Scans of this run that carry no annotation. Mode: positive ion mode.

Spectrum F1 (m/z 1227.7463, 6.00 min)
178.1342=6|183.1495=9|211.1445=14|223.1557=12|244.1296=4|251.1506=19|326.2080=14|461.2879=7|576.3514=100|652.4034=4

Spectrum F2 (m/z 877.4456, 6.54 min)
155.0816=15|183.1496=15|337.2243=15|347.2063=20|365.2195=11|446.2761=24|470.2628=30|686.3874=35|730.4149=10|833.4576=100

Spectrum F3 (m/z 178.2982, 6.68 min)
73.4640=5|75.0263=6|141.5935=5|178.3002=100

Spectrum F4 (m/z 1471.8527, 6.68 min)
537.3046=9|620.3420=12|638.3523=15|865.4799=10|933.5436=10|1032.6116=13|1160.6710=12|1244.7280=11|1259.7394=100|1471.8550=81

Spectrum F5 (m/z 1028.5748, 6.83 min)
120.0809=13|584.3288=15|585.3312=17|586.3342=11|783.4683=24|784.4712=37|828.4346=15|829.4378=49|830.4400=90|1028.5781=100

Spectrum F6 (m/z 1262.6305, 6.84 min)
230.1139=12|337.2240=34|343.1659=11|365.2191=28|594.3260=100|838.4476=32|979.4951=13|1178.5905=13|1190.5903=20|1208.6017=22

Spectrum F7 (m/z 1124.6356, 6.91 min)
120.0810=11|217.1340=13|245.1290=9|342.1821=13|455.2664=17|472.2930=9|583.3253=30|781.4622=46|926.4999=100|1124.6344=55

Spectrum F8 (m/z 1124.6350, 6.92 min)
120.0808=11|217.1339=11|456.2696=9|583.3254=9|584.3287=18|585.3315=12|782.4655=22|783.4683=33|927.5040=40|928.5065=100

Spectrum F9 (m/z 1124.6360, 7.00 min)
120.0809=10|217.1339=11|456.2691=11|583.3251=14|584.3284=19|585.3314=15|782.4647=23|783.4678=36|927.5026=38|928.5055=100

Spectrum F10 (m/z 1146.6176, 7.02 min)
336.1682=2|534.3049=7|647.3884=3|692.4100=2|775.4473=2|918.5025=1|948.4794=1|1001.5403=2|1047.5469=14|1146.6150=100

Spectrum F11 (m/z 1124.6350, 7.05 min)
120.0806=10|217.1336=10|245.1285=7|342.1817=12|455.2661=14|472.2928=8|583.3252=27|781.4625=40|926.5009=100|1124.6381=65

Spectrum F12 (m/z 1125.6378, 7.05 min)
120.0806=11|217.1335=10|456.2685=9|583.3236=14|584.3266=18|781.4594=15|782.4625=36|926.4975=21|927.5000=100|1125.6354=77

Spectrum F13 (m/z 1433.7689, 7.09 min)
217.1338=6|342.1820=10|409.2091=9|455.2661=20|472.2928=6|508.2778=7|583.3252=50|607.3466=6|827.4315=100|926.5009=8

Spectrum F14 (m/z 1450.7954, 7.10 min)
245.1287=5|342.1815=6|409.2095=7|427.2691=5|455.2660=14|472.2915=5|583.3248=47|827.4310=100|926.4989=6|1450.7788=12

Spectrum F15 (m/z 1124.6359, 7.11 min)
217.1339=15|342.1819=17|455.2662=22|583.3250=38|752.4716=16|781.4620=15|827.4308=87|880.5305=61|926.4996=32|1124.6371=100

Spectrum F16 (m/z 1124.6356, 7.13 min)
120.0804=21|456.2688=20|583.3246=20|584.3277=36|585.3308=23|828.4341=62|829.4370=100|881.5340=29|882.5364=76|928.5057=40

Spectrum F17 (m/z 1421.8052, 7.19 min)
217.1339=6|298.1767=6|342.1820=6|397.2455=8|455.2661=11|583.3251=19|926.4997=63|1025.5680=6|1078.6312=18|1421.8060=100

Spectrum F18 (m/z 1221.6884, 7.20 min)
120.0808=14|217.1339=15|342.1819=18|455.2661=23|472.2928=12|583.3250=41|752.4714=15|880.5303=67|926.4998=100|1025.5682=14

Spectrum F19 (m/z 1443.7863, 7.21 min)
347.2067=2|446.2756=4|449.2542=2|787.4529=2|900.5353=2|948.4833=2|1300.6989=6|1344.7235=2|1399.7683=19|1443.7925=100

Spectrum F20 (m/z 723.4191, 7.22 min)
110.0719=32|178.1351=12|223.1569=22|251.1520=27|263.1408=71|285.1365=9|398.2215=12|461.2905=14|473.2794=31|723.4235=100

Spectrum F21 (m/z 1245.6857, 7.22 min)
336.1683=2|449.2522=1|633.3732=5|746.4559=2|874.5161=3|948.4790=2|1100.6119=2|1128.6021=1|1146.6151=11|1245.6824=100

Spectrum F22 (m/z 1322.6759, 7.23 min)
146.9607=3|359.2058=3|927.5025=3|928.5052=4|979.5895=2|1065.5752=4|1208.6343=5|1233.6656=11|1305.6511=20|1322.6807=100

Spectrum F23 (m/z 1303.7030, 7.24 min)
337.2227=11|338.2258=9|365.2175=6|594.3257=9|595.3279=18|596.3298=14|840.4520=9|841.4534=7|1074.5963=10|1303.6985=100

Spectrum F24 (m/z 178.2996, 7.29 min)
75.0263=95|78.0695=69|91.0545=100|106.8446=79|109.0242=72|132.0808=96|141.0921=73|166.0663=70

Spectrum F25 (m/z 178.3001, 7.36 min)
57.9738=89|75.0482=87|92.9389=88|155.8240=100

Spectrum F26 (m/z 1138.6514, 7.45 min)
120.0806=14|217.1334=16|342.1814=17|455.2651=26|583.3237=34|766.4845=13|827.4286=82|894.5443=54|926.4968=14|1138.6387=100

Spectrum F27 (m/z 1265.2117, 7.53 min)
217.1338=11|226.1189=12|245.1135=34|340.1622=14|455.2661=15|583.3248=45|635.3519=13|653.3624=25|827.4305=100|828.4334=26

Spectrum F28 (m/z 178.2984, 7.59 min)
51.7792=4|69.0860=4|71.7323=4|78.5555=4|85.7895=4|102.4017=4|145.7121=4|178.3006=100

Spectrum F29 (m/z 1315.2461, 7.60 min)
227.1029=15|229.1183=14|344.1819=50|455.2656=20|583.3243=40|584.3271=16|653.3624=19|926.4999=100|927.5027=73|928.5060=15

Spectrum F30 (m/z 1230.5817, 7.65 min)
359.2052=4|527.2964=1|609.2697=2|763.3431=1|973.4805=5|1115.5636=2|1116.5404=7|1141.5693=12|1213.5552=14|1230.5817=100

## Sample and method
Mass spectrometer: Orbitrap Fusion Lumos
Preparation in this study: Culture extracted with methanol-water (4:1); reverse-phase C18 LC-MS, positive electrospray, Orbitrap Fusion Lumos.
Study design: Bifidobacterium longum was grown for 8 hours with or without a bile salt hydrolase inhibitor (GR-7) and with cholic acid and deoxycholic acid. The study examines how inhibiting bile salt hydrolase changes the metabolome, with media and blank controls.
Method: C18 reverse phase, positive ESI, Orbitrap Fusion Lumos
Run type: pooled QC
Title: Bile salt hydrolase Inhibitor (GR-7) and Cholic acid (CA)/Deoxycholic Acid (DCA) treated Bifidobacterium Samples
MassIVE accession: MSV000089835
